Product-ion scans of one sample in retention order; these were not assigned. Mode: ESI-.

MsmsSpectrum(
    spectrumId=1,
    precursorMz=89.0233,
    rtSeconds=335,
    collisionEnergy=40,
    ms2=[(89.023,100),(87.008,2),(71.013,3)]
)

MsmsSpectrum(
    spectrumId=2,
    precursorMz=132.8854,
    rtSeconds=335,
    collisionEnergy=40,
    ms2=[(132.885,100),(115.921,2),(107.035,2),(99.925,2),(92.024,5)]
)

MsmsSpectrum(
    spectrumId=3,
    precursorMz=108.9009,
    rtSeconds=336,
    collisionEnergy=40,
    ms2=[(108.901,100),(73.809,54),(54.924,49),(52.551,55)]
)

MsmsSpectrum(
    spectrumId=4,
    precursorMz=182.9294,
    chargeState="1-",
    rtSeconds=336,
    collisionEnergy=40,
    ms2=[(182.929,52),(61.987,100)]
)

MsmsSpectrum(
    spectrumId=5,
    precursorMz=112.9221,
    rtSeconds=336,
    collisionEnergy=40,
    ms2=[(112.922,100),(102.988,10)]
)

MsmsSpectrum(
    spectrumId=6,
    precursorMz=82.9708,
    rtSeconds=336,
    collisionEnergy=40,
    ms2=[(58.239,100),(50.118,90)]
)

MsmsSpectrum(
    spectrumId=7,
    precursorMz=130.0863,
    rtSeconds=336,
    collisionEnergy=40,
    ms2=[(130.086,100),(102.988,38)]
)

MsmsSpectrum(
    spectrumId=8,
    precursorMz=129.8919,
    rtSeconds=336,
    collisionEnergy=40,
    ms2=[(129.892,100),(102.988,29),(66.927,5),(61.987,9)]
)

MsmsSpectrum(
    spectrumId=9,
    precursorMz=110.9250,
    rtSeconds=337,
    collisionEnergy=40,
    ms2=[(110.925,100),(68.995,5),(60.887,5)]
)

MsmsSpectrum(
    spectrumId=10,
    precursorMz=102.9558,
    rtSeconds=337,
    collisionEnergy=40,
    ms2=[(92.959,100),(83.875,49),(53.155,40)]
)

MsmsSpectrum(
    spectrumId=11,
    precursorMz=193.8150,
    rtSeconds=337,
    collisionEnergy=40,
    ms2=[(193.815,4),(166.961,1),(165.964,1),(164.963,3),(160.890,1),(160.841,100),(158.846,10),(61.987,10)]
)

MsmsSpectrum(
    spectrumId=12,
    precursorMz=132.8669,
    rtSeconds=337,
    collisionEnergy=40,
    ms2=[(132.866,100),(115.920,7),(107.035,4),(104.985,4),(99.925,5),(92.024,10),(80.058,3)]
)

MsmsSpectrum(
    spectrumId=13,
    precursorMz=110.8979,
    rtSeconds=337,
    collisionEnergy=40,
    ms2=[(111.019,36),(110.925,100),(110.899,7)]
)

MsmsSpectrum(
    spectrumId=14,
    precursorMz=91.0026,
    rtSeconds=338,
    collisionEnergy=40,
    ms2=[(64.255,100)]
)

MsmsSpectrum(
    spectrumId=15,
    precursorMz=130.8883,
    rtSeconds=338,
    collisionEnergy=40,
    ms2=[(130.888,100),(103.987,1),(102.988,3)]
)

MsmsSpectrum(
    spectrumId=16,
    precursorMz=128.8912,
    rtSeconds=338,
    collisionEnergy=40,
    ms2=[(128.891,100),(102.988,1),(80.912,1),(80.064,1)]
)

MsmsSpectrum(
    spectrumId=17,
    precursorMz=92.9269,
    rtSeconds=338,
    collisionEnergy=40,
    ms2=[(92.927,100)]
)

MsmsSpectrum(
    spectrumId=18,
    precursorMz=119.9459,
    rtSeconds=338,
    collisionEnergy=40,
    ms2=[(92.959,61),(80.148,6),(76.964,7),(75.392,6),(61.987,100)]
)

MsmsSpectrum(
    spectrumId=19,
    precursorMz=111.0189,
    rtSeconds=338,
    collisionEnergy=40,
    ms2=[(111.019,100),(93.206,20)]
)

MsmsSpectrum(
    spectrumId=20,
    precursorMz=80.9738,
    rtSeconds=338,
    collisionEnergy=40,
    ms2=[(69.673,100)]
)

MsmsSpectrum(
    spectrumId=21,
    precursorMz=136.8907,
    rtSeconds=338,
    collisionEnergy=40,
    ms2=[(136.891,25),(110.951,2),(110.925,100),(96.959,3),(94.930,27),(61.987,6)]
)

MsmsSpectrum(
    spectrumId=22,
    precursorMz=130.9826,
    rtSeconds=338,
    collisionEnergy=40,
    ms2=[(115.919,41),(102.988,100)]
)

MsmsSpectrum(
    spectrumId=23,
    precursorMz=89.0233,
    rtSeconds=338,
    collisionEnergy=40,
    ms2=[(89.023,100),(87.007,3),(71.013,2)]
)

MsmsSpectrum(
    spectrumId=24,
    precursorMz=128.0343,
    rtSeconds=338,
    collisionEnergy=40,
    ms2=[(128.035,100),(103.628,13),(55.756,13)]
)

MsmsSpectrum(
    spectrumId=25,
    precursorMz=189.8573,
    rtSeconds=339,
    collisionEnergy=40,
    ms2=[(189.858,14),(161.875,12),(154.912,5),(145.862,14),(144.865,6),(143.864,100),(129.090,8),(127.869,8),(102.947,5),(96.906,4),(61.987,23),(59.013,17),(54.963,4)]
)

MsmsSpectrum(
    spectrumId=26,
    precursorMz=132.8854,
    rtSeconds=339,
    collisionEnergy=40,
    ms2=[(132.886,100),(115.919,2),(99.925,4),(92.024,4)]
)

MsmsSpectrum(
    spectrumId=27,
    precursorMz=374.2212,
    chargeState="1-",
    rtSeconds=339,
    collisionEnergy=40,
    ms2=[(374.222,100),(303.102,63),(141.039,51),(57.860,49)]
)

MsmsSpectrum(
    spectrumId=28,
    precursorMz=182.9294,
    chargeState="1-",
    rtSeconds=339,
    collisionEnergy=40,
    ms2=[(182.929,55),(61.987,100)]
)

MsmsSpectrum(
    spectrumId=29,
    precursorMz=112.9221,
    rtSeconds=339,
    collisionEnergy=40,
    ms2=[(112.922,100),(102.988,15),(54.807,5)]
)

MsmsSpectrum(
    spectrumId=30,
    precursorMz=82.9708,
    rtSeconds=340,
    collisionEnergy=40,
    ms2=[(80.139,100)]
)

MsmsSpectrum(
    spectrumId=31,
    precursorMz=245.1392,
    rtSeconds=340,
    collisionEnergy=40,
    ms2=[(245.140,3),(141.918,1),(140.917,7),(138.919,3),(132.885,27),(131.889,10),(130.888,100),(129.892,2),(128.891,13),(112.923,5),(110.925,2),(96.927,2),(94.930,1),(59.013,2)]
)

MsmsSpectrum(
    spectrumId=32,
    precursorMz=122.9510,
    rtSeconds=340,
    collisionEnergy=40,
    ms2=[(118.201,27),(94.956,100),(61.988,29)]
)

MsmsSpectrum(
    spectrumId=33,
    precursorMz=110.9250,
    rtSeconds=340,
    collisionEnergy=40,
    ms2=[(110.925,100),(54.942,5)]
)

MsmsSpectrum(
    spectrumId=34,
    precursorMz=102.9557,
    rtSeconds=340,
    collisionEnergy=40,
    ms2=[(92.959,100),(89.468,47),(76.964,67)]
)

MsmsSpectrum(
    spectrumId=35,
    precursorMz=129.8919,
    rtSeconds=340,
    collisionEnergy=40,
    ms2=[(129.892,100),(102.987,31),(88.038,6),(61.987,9)]
)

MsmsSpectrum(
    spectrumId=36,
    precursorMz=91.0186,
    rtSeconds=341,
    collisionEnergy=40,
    ms2=[(50.741,100)]
)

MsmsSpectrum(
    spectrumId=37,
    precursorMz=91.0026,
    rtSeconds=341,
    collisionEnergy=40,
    ms2=[(72.608,100)]
)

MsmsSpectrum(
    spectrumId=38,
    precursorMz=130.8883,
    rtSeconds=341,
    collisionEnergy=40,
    ms2=[(130.888,100),(103.988,1),(102.987,2)]
)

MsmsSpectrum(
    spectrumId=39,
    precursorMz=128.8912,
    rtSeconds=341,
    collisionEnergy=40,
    ms2=[(128.891,100),(102.988,2)]
)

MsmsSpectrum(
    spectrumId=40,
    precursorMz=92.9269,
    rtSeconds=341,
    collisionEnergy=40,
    ms2=[(92.927,100),(88.359,3),(85.688,4)]
)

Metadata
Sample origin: Homo sapiens
Mass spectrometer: Thermo Q Exactive HF-X Orbitrap
Preparation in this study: Cells quenched in liquid nitrogen, ground and extracted with methanol:water 4:1 with internal standards, ultrasonicated, centrifuged; reversed-phase UPLC (HSS T3) with Q Exactive HF-X, positive and negative ion modes.
Sample: genotype: ESRP1 knockdown (shRNA); material: gastric cancer cells; strain: SNU-668 Erastin-resistant; method: negative ion mode; treatment: Knockout
Dataset: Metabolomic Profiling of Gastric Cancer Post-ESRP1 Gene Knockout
